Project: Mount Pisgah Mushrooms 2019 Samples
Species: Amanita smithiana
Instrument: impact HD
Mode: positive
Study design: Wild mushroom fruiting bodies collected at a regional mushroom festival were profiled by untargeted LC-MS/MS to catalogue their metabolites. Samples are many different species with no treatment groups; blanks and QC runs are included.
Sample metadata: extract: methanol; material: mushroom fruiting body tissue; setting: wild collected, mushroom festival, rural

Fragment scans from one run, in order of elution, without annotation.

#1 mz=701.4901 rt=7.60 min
strong [above 20% of base peak]: 80.9157 601.5162 602.5280 603.5349 643.5264 644.5305
weak [below 20%]: 82.9135 95.0573 109.0720 119.0596 339.2786 600.5056 604.5386 698.4866 699.4255 699.4809 699.5189 699.5779

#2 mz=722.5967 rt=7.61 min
strong [above 20% of base peak]: 460.3595 601.5171 621.4814 623.5004 625.5191 722.5963
weak [below 20%]: 119.0577 120.9392 236.1323 461.3625 498.3757 599.5021 602.5191 603.5278 624.5026 626.5215 685.4363 720.5785

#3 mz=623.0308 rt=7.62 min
strong [above 20% of base peak]: 477.9857 540.0053 558.0174 623.0322
weak [below 20%]: 269.9247 287.9338 331.9439 339.2810 373.9613 393.9637 411.9820 413.9698 415.9657 455.9833 457.9866 475.9889 541.0060 621.4186

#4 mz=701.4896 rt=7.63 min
strong [above 20% of base peak]: 80.9162 601.5190 603.5339 643.5270 644.5298
weak [below 20%]: 82.9122 95.0560 109.0749 154.9886 265.2390 339.2771 600.5043 602.5184 645.5383 698.4758 699.4128 699.5693 701.4960

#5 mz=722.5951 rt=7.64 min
strong [above 20% of base peak]: 236.1312 460.3590 601.5185 623.4991 625.5145 722.5952
weak [below 20%]: 120.9391 461.3612 498.3735 599.5010 603.5329 604.5342 621.4841 624.5038 626.5176 685.4336 719.4641 720.5845

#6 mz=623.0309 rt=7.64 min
strong [above 20% of base peak]: 477.9822 540.0035 558.0162 623.0323
weak [below 20%]: 212.8953 331.9447 351.9500 353.9464 393.9633 413.9689 415.9648 416.9674 455.9839 457.9789 475.9865 478.9825 541.0097 621.4120

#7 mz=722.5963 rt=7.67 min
strong [above 20% of base peak]: 236.1325 460.3571 601.5209 623.4999 625.5115 722.5939
weak [below 20%]: 120.9386 461.3617 498.3757 500.3878 599.5016 602.5259 603.5327 604.5341 621.4880 624.5040 685.4405 719.4540

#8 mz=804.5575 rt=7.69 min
strong [above 20% of base peak]: 146.9578 599.5006 621.4857 622.4885 623.4992 745.4817 746.4865 747.4918 804.5587
weak [below 20%]: 465.2339 600.5046 601.5156 624.5031 625.5150 748.4968 749.5046 765.4394 767.4553

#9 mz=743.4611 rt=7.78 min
strong [above 20% of base peak]: 461.1974 463.2156 601.5171 603.5366 657.5042 741.4454 743.4642
weak [below 20%]: 124.9129 142.9238 163.9857 393.2944 462.2027 464.2213 484.3638 602.5252 605.5479 658.5099 740.6377

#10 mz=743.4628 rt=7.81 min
strong [above 20% of base peak]: 461.2013 463.2149 657.5082 741.4465 743.4620
weak [below 20%]: 124.9115 142.9209 462.2054 484.3576 599.5050 601.5199 602.5244 603.5325 604.5341 605.5499 658.5110 659.5311 741.6005

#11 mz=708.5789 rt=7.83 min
strong [above 20% of base peak]: 446.3420 607.3965 708.5797
weak [below 20%]: 144.0772 236.1326 239.0757 428.3286 447.3468 448.3462 495.2617 496.2603 498.3749 551.3287 552.3317 608.3948 663.4514 664.4575 665.4557

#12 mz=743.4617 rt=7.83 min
strong [above 20% of base peak]: 461.2025 463.2176 603.5341 657.5057 741.4475 743.4595
weak [below 20%]: 124.9117 142.9229 462.1973 464.2183 484.3554 498.3721 601.5132 602.5236 604.5338 605.5506 658.5051 659.5334
